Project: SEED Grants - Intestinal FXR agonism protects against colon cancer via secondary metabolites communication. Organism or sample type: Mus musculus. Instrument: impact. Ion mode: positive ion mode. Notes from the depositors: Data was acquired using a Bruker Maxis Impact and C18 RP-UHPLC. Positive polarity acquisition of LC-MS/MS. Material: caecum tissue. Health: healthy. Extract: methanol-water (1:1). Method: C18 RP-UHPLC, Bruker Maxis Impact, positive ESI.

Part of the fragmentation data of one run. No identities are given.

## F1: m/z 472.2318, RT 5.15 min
> 121.1023:13
> 146.0598:26
> 159.1170:9
> 171.1001:15
> 182.0968:12
> 183.1029:16
> 196.1052:16
> 198.0912:100
> 199.0963:87
> 203.1757:8
> 256.1317:8
> 274.1445:51
> 275.1432:20
> 445.2240:15

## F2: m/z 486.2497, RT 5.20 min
> 176.0708:2
> 182.0960:4
> 183.1037:3
> 185.1305:2
> 187.1473:3
> 196.1118:100
> 197.1178:95
> 198.1219:14
> 199.1464:2
> 201.1642:2
> 486.2528:2

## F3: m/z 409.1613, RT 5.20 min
> 133.1036:9
> 145.0987:14
> 147.1165:14
> 159.1156:14
> 199.1490:12
> 213.1625:11
> 227.1406:13
> 239.1800:9
> 247.1656:10
> 254.2013:12
> 273.1843:23
> 355.2617:100
> 356.2686:36
> 409.1637:57

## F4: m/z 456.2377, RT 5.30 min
> 182.0959:87
> 183.1019:100
> 184.1055:13

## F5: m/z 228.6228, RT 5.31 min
> 129.0340:7
> 130.0662:7
> 146.0605:6
> 165.0708:32
> 166.0761:35
> 167.0724:12
> 174.0535:14
> 180.0817:12
> 181.0921:10
> 182.0952:97
> 183.1022:100
> 184.1074:17
> 198.0684:19
> 199.0726:16

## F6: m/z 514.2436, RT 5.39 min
> 182.0968:32
> 183.1022:25
> 184.0863:9
> 210.1270:3
> 224.1068:100
> 225.1124:99
> 226.1163:16
> 256.1307:3
> 257.1363:2

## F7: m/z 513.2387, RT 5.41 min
> 182.0963:30
> 183.0819:9
> 183.1008:15
> 184.0865:4
> 210.1272:4
> 224.1066:100
> 225.1121:56
> 226.1169:9
> 257.1406:2

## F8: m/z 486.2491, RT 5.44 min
> 146.0594:13
> 164.0703:5
> 170.0959:2
> 184.1110:4
> 185.1184:3
> 197.0819:13
> 198.0887:10
> 212.1066:97
> 213.1129:100
> 214.1173:16
> 230.1519:2
> 256.1337:4
> 274.1433:19
> 275.1455:3

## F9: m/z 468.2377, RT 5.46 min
> 181.0885:3
> 182.0946:5
> 183.1019:7
> 196.1118:72
> 197.1177:100
> 198.1222:14

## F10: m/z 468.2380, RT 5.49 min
> 109.0643:3
> 182.0956:10
> 183.1012:4
> 196.1116:96
> 197.1175:100
> 198.1211:15
> 468.2383:2

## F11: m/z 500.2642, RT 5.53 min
> 187.1479:6
> 196.1116:84
> 197.1178:63
> 198.1211:12
> 199.1495:7
> 210.1278:79
> 211.1331:100
> 212.1371:16
> 213.1435:7
> 358.1677:6
> 373.1907:11
> 374.1991:16
> 387.1660:10
> 500.2632:53

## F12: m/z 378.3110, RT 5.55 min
> 95.0580:4
> 109.0730:3
> 122.0723:5
> 161.1401:4
> 166.0649:3
> 186.0322:3
> 247.9288:3
> 305.2960:100
> 306.2959:17
> 332.3043:32
> 333.3075:13
> 334.3189:19
> 335.3302:4
> 378.3112:29

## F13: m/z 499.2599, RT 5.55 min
> 196.1110:79
> 197.1188:60
> 199.0954:22
> 199.1473:16
> 210.0911:11
> 210.1285:100
> 211.1335:82
> 212.1389:27
> 226.0881:28
> 227.0912:24
> 373.1955:11
> 374.1989:22
> 497.3252:12
> 499.2642:50

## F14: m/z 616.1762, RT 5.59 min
> 148.0018:7
> 159.1172:4
> 167.1197:4
> 210.1254:5
> 337.2591:5
> 462.2622:6
> 463.2706:11
> 520.2692:5
> 540.0069:4
> 555.1714:5
> 557.1633:36
> 558.1649:11
> 614.1853:6
> 616.1772:100

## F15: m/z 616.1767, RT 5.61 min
> 209.0778:5
> 337.2454:5
> 462.2661:14
> 463.2665:9
> 479.2790:4
> 484.2572:4
> 498.1506:5
> 502.2607:5
> 555.1768:6
> 557.1627:44
> 558.1608:18
> 559.1641:4
> 614.1851:11
> 616.1747:100

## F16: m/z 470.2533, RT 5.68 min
> 182.0959:5
> 183.1022:7
> 196.1117:65
> 197.1177:100
> 198.1207:14
> 470.2530:4

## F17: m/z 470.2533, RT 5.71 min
> 182.0960:9
> 183.1020:8
> 196.1118:95
> 197.1176:100
> 198.1211:13
> 470.2532:3

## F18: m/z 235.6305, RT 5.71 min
> 146.0596:3
> 147.0437:4
> 163.0618:10
> 165.0681:4
> 166.0730:4
> 169.0880:6
> 180.0814:5
> 181.0878:8
> 182.0960:100
> 183.1021:82
> 184.1064:13
> 196.1116:32
> 197.1181:26
> 198.1236:6

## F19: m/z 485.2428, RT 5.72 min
> 182.0964:13
> 183.0808:5
> 183.1008:10
> 184.0855:8
> 196.1110:7
> 197.1167:3
> 210.0910:86
> 211.0970:100
> 212.1010:16

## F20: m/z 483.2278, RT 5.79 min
> 182.0966:13
> 196.1112:86
> 197.1173:100
> 198.1215:19
> 210.0926:46
> 210.1272:57
> 211.0974:30
> 211.1326:93
> 212.0974:7
> 212.1372:22
> 276.1735:7
> 464.2407:6
> 467.2325:7
> 481.2475:22

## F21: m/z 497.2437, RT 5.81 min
> 182.0959:37
> 183.1017:28
> 184.0867:5
> 224.1069:100
> 225.1125:66
> 226.1160:8

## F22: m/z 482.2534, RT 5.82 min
> 109.0646:6
> 194.0954:3
> 196.1118:92
> 197.1177:100
> 198.1197:13
> 210.0922:6
> 210.1273:91
> 211.1337:94
> 212.1377:15
> 276.1734:9
> 277.1786:6
> 466.2246:5
> 467.2294:10
> 482.2540:67

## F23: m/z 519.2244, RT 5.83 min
> 147.1183:4
> 163.1470:4
> 175.1491:4
> 182.0985:5
> 183.1062:6
> 189.1634:5
> 196.1124:100
> 197.1181:89
> 198.1216:11
> 225.1124:5
> 230.0748:7
> 231.0762:5
> 411.3250:4
> 519.2234:26

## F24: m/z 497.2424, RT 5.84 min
> 175.1055:2
> 182.0959:38
> 183.0836:14
> 183.0999:18
> 184.0835:4
> 184.1031:7
> 210.1297:3
> 213.1602:3
> 217.1148:4
> 224.1075:100
> 225.1120:51
> 226.1171:7
> 416.2939:2
> 495.3206:4

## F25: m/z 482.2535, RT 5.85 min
> 159.1162:4
> 196.1116:100
> 197.1185:94
> 198.1208:11
> 210.0907:7
> 210.1282:62
> 211.1316:61
> 212.1359:10
> 275.1650:4
> 276.8719:4
> 353.0345:4
> 464.2706:4
> 466.2263:3
> 482.2522:52

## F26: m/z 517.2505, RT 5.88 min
> 196.1115:100
> 197.1176:31
> 198.1219:12
> 210.1261:34
> 211.0596:7
> 211.1313:51
> 220.0558:7
> 223.0975:8
> 231.1719:7
> 234.9005:7
> 373.2063:7
> 450.2845:7
> 463.7516:7
> 515.3654:18

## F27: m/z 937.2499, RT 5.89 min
> 129.1007:6
> 136.0754:6
> 187.1079:100
> 188.1104:16
> 200.1406:6
> 209.0937:14
> 228.1338:8
> 242.1534:6
> 298.1398:8
> 300.1602:7
> 316.1467:6
> 329.1475:8
> 414.2010:5
> 485.2315:12

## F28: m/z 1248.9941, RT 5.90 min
> 130.0634:5
> 187.1078:100
> 188.1099:5
> 209.0903:10
> 228.1339:8
> 298.1385:19
> 300.1574:6
> 316.1489:33
> 414.1988:8
> 457.2394:6
> 485.2366:7
> 486.2480:11
> 632.2986:5
> 1187.6349:6

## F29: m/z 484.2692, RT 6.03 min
> 196.1117:82
> 197.1177:99
> 198.1214:14
> 210.1274:75
> 211.1334:100
> 212.1376:16
> 468.2405:4
> 469.2462:7
> 470.2480:2
> 484.2690:95

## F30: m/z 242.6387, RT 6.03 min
> 147.0425:3
> 163.0633:7
> 164.0700:2
> 182.0945:4
> 183.1020:5
> 195.1047:2
> 196.1119:97
> 197.1176:100
> 198.1224:14
> 210.1283:7
> 211.1320:6
> 212.1405:5

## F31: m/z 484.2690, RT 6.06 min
> 196.1117:100
> 197.1176:95
> 198.1212:14
> 210.1273:94
> 211.1332:98
> 212.1373:15
> 468.2399:5
> 469.2463:7
> 470.2491:2
> 484.2687:86

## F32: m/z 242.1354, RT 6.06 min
> 146.0613:3
> 147.0443:4
> 154.0779:4
> 162.0517:3
> 163.0614:6
> 181.0874:4
> 182.0947:5
> 183.1029:5
> 194.0964:3
> 196.1116:100
> 197.1169:94
> 198.1205:12
> 210.1270:6
> 211.1323:9

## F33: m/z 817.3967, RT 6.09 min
> 120.0822:10
> 199.0240:10
> 203.0159:26
> 247.1696:8
> 315.0320:10
> 359.0237:19
> 359.2180:10
> 361.0361:86
> 362.0342:11
> 363.0383:11
> 377.0366:31
> 695.3745:10
> 815.3784:67
> 817.3950:100

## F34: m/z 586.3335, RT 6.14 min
> 86.0531:6
> 109.0275:7
> 134.0601:7
> 145.0612:12
> 146.0576:6
> 205.1562:6
> 207.0040:8
> 243.0287:12
> 252.2686:100
> 253.2706:7
> 286.0675:21
> 350.2408:13
> 494.2846:31
> 495.2917:9

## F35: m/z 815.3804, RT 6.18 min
> 163.1420:8
> 191.1773:11
> 204.1845:7
> 205.1970:10
> 261.1819:10
> 315.0322:8
> 359.0189:13
> 361.0387:16
> 377.0321:46
> 439.3557:9
> 440.3631:14
> 502.2086:9
> 519.2066:7
> 815.3773:100

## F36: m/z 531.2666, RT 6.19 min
> 181.0849:2
> 196.1109:30
> 197.1163:10
> 198.1195:4
> 210.1273:100
> 211.1324:74
> 211.1716:2
> 212.1365:7
> 289.0948:2
> 439.2704:12
> 440.2748:8
> 531.2623:2

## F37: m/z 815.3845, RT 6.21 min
> 120.0801:15
> 145.0645:11
> 185.0930:14
> 191.0926:9
> 195.0952:15
> 359.0226:23
> 361.0411:12
> 377.0328:23
> 391.7690:9
> 439.3528:13
> 440.3529:12
> 536.3051:10
> 642.1006:9
> 815.3813:100

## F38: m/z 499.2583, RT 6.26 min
> 146.0594:14
> 158.0599:4
> 178.0830:6
> 198.0889:4
> 211.1344:5
> 212.1069:100
> 213.1127:74
> 214.1132:3
> 256.1300:4
> 288.1594:14
> 289.1646:4
> 358.1682:3
> 481.3281:4
> 499.2609:5

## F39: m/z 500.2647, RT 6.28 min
> 111.0793:5
> 135.1152:6
> 146.0604:11
> 147.1164:5
> 178.0841:8
> 198.0924:5
> 212.1072:88
> 213.1120:100
> 214.1187:13
> 256.1354:11
> 288.1591:24
> 481.3269:6
> 497.3308:5
> 498.3742:5

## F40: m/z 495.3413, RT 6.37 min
> 121.1009:8
> 167.0206:6
> 184.0784:7
> 193.1569:6
> 196.1152:16
> 197.1225:6
> 211.1352:9
> 218.0596:7
> 219.0618:25
> 260.8961:6
> 323.2375:9
> 479.3163:11
> 493.2959:14
> 495.3388:100

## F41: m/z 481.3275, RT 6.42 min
> 119.0924:3
> 124.9986:4
> 126.0213:3
> 196.1123:15
> 197.1200:12
> 210.1210:4
> 211.1044:3
> 217.1201:3
> 235.1888:3
> 285.2222:3
> 289.8140:3
> 460.8144:3
> 479.3109:10
> 481.3273:100

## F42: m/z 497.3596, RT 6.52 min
> 86.0965:4
> 95.0842:3
> 104.1072:15
> 123.1161:3
> 124.9989:5
> 184.0732:77
> 185.0722:7
> 203.1786:3
> 219.1759:5
> 258.1072:6
> 313.2689:5
> 409.3433:3
> 479.3386:2
> 497.3586:100

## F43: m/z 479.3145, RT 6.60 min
> 149.1028:4
> 161.1344:5
> 173.0166:3
> 178.9432:3
> 182.0960:4
> 183.1066:3
> 196.1103:65
> 221.1241:4
> 308.3006:4
> 339.2934:4
> 367.2273:4
> 405.2109:3
> 459.3366:4
> 479.3120:100

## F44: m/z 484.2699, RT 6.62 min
> 182.0961:4
> 183.1010:3
> 196.1117:100
> 197.1175:93
> 198.1217:11

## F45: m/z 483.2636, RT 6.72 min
> 86.0969:8
> 104.1084:22
> 124.9975:17
> 182.0982:4
> 183.0959:6
> 184.0734:100
> 185.0778:6
> 196.1115:55
> 197.1171:21
> 239.2404:4
> 313.2754:10
> 333.1767:4
> 463.3139:4
> 481.3284:15

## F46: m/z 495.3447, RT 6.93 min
> 121.1013:6
> 123.1174:4
> 133.1051:4
> 135.1196:4
> 147.1171:7
> 189.1239:4
> 189.1620:4
> 210.1220:4
> 215.1775:4
> 261.1819:5
> 413.2072:3
> 415.2086:4
> 445.7300:4
> 495.3436:100

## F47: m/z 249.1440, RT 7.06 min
> 146.0585:8
> 147.0644:2
> 177.0768:4
> 181.0880:4
> 182.0958:4
> 183.1012:4
> 194.0938:3
> 196.1117:100
> 197.1178:68
> 198.1207:14
> 210.1275:10
> 211.1329:12
> 212.1399:2

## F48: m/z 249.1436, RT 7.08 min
> 146.0591:5
> 177.0794:4
> 181.0898:3
> 183.1034:4
> 196.1121:100
> 197.1178:45
> 198.1210:6
> 210.1273:11
> 211.1344:7
> 212.1377:2

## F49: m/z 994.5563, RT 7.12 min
> 129.1027:3
> 210.1288:100
> 211.1335:36
> 212.1308:3
> 243.1047:3
> 421.6842:2
> 497.2803:91
> 497.3539:4
> 498.2825:60
> 498.3475:3
> 499.2860:6
> 519.2678:3
> 520.2685:3
> 852.6505:2

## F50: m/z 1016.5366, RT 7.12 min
> 210.1287:9
> 211.1333:4
> 300.1760:4
> 327.2498:3
> 333.8193:4
> 376.1892:3
> 424.2063:3
> 459.1293:3
> 519.2631:100
> 520.2657:80
> 521.2709:12
> 641.3013:3
> 851.0023:4
> 974.0043:3

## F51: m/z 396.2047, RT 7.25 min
> 173.0099:45
> 174.9945:38
> 185.0099:45
> 187.0247:54
> 189.0079:75
> 191.0188:45
> 201.0430:49
> 203.0231:36
> 215.0585:100
> 217.0511:43
> 229.0736:39
> 284.0894:84
> 297.0981:36
> 371.1859:92

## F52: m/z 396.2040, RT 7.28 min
> 170.9934:32
> 173.0109:61
> 174.9909:29
> 177.0045:38
> 185.0138:35
> 187.0209:25
> 189.0049:29
> 203.0231:41
> 203.0566:26
> 215.0558:100
> 284.0887:32
> 289.0919:27
> 371.1869:40
> 373.2258:26

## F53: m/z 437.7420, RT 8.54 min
> 83.0925:6
> 128.9235:5
> 197.1088:5
> 207.0119:5
> 210.1259:7
> 211.1340:100
> 211.1839:5
> 212.1360:27
> 229.0854:5
> 235.1002:62
> 237.1156:6
> 315.8257:5
> 362.1448:5
> 366.6878:5

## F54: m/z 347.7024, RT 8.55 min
> 179.0884:4
> 182.0963:5
> 196.1131:48
> 197.1172:100
> 198.1231:25
> 210.1268:24
> 211.1333:49
> 212.1380:14
> 228.0760:4
> 239.1157:5
> 292.8019:4
> 339.1220:4
> 340.0141:4
> 340.6850:4

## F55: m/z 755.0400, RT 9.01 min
> 87.0425:27
> 115.0766:28
> 157.1182:25
> 175.1310:30
> 233.1745:65
> 281.9352:26
> 313.2020:56
> 389.2475:100
> 422.8898:26
> 447.2908:56
> 448.2908:27
> 505.3413:29
> 621.4293:49
> 679.4743:41

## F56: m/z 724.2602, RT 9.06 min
> 667.1968:6
> 669.1925:4
> 683.2328:100
> 684.2372:33
> 685.2339:45
> 686.2346:9
> 687.2244:3

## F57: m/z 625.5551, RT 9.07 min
> 115.0861:13
> 223.0542:13
> 280.1177:5
> 365.3209:9
> 455.9889:5
> 477.9949:9
> 478.9982:5
> 510.1871:6
> 540.0089:13
> 541.0108:8
> 622.0316:100
> 623.0350:63
> 624.0344:14
> 625.5519:4

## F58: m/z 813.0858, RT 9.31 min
> 157.1204:39
> 175.1299:87
> 233.1791:66
> 332.2213:41
> 389.2516:70
> 505.3376:60
> 563.3741:100
> 564.3793:69
> 621.4154:95
> 622.4191:45
> 679.4657:45
> 680.4680:38
> 738.4973:40
> 795.5494:38

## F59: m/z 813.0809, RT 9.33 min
> 117.0958:33
> 175.1304:19
> 389.2542:30
> 447.2942:100
> 448.2881:18
> 505.3312:30
> 506.3332:24
> 563.3773:40
> 564.3771:28
> 619.4032:20
> 621.4246:38
> 680.4783:23
> 737.4988:21
> 738.4964:21

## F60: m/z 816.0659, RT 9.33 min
> 115.0763:7
> 117.0905:8
> 175.1318:13
> 184.0741:8
> 389.2440:7
> 390.2540:14
> 447.2938:17
> 563.3767:13
> 564.3810:7
> 679.4636:19
> 680.4690:14
> 737.5095:7
> 795.5377:11
> 816.0638:100
